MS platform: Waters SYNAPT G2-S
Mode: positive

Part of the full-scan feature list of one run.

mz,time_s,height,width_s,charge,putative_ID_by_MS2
385.292,558,5.9e4,17,-,
429.318,558,3.3e4,17,-,
473.344,558,6.0e3,25,-,
374.302,558,5.9e3,17,-,
151.097,558,2.1e3,17,-,
403.245,562,2.1e3,21,-,
170.097,566,6.3e3,251,1,C12H12N+
184.889,566,5.6e3,77,-,
226.951,566,4.6e3,108,-,
158.964,566,3.0e3,120,-,
103.956,566,2.5e3,283,-,
362.926,566,2.3e3,61,-,
252.876,566,2.2e3,68,-,
144.103,566,1.8e3,60,-,
311.255,571,3.9e4,15,1,
355.281,571,1.7e4,15,1,
256.263,571,5.3e3,12,-,
229.141,571,4.3e3,255,-,
337.235,574,8.9e3,16,-,
443.334,574,4.1e3,16,-,
399.308,574,3.5e3,33,1,
171.149,574,2.2e3,273,-,
531.385,574,2.0e3,12,-,
173.079,578,7.7e3,267,1,
270.279,578,3.4e3,12,-,
355.069,582,2.5e3,20,-,
250.178,582,2.4e3,20,-,
325.271,586,6.3e3,21,-,
215.125,590,3.1e3,258,-,
369.297,594,1.8e4,16,1,
413.323,594,7.6e3,20,-,
550.627,594,6.5e3,20,1,
457.348,594,3.1e3,16,-,
385.235,610,2.5e3,24,-,
383.312,614,3.0e3,16,-,
413.266,633,1.5e4,15,1,
774.251,633,2.7e3,15,1,
393.297,638,6.2e3,16,1,
217.105,638,5.9e3,255,-,
338.342,650,5.8e3,12,-,
441.297,666,6.3e3,20,1,
691.511,666,2.5e3,13,-,
311.126,689,1.9e3,23,1,
661.463,694,3.3e3,24,-,
643.526,710,2.7e3,41,1,
617.510,713,2.0e3,44,1,
610.182,722,1.2e4,16,1,
125.083,730,2.0e3,260,-,
684.201,733,6.3e4,16,1,
663.452,758,2.2e4,13,1,
685.433,758,1.1e4,13,1,
357.147,758,1.9e3,43,1,
279.093,766,2.2e3,248,-,
758.220,773,1.8e3,28,1,
820.736,777,6.7e3,76,1,C51H98NO6+
768.705,777,5.8e3,48,1,TG 44:0; C47H90O6 [M+NH4]+
575.502,777,2.2e3,76,-,
794.721,781,6.4e3,95,1,
847.755,781,2.3e3,43,-,
675.514,781,2.1e3,25,-,
273.167,789,2.6e3,247,-,
595.348,794,2.5e3,12,-,
771.608,794,1.9e3,20,-,
825.692,797,2.6e4,12,1,
467.204,797,2.3e4,12,-,
799.677,797,2.3e4,12,1,
773.661,797,2.2e4,12,1,
230.140,797,6.8e3,20,-,
371.163,797,6.4e3,17,-,
216.923,797,5.6e3,12,-,
815.651,797,5.4e3,12,1,
789.635,797,3.9e3,12,1,
842.667,797,3.8e3,12,-,
122.097,797,3.3e3,248,-,
705.419,797,3.0e3,12,-,
213.112,797,2.7e3,33,-,
413.265,797,2.5e3,20,-,
683.406,797,2.4e3,17,-,
811.676,797,2.4e3,20,1,
243.941,797,2.1e3,12,-,
184.889,797,2.1e3,28,-,
445.222,797,2.0e3,12,-,
107.967,797,2.0e3,24,-,
118.087,801,3.4e4,20,-,
124.087,801,2.8e4,12,1,
369.351,801,5.3e3,17,1,
312.193,801,4.1e3,12,-,
271.166,801,3.8e3,12,-,
194.118,801,3.6e3,15,-,
148.087,801,2.5e3,12,-,
121.040,801,2.0e3,20,-,
131.930,809,3.9e3,12,-,
113.964,825,1.8e4,44,-,
190.933,833,1.4e4,47,-,
137.988,833,1.4e4,44,1,
208.944,833,6.1e3,47,-,
130.967,833,3.8e3,47,-,
158.962,833,2.5e3,55,-,
112.956,837,4.0e3,43,-,
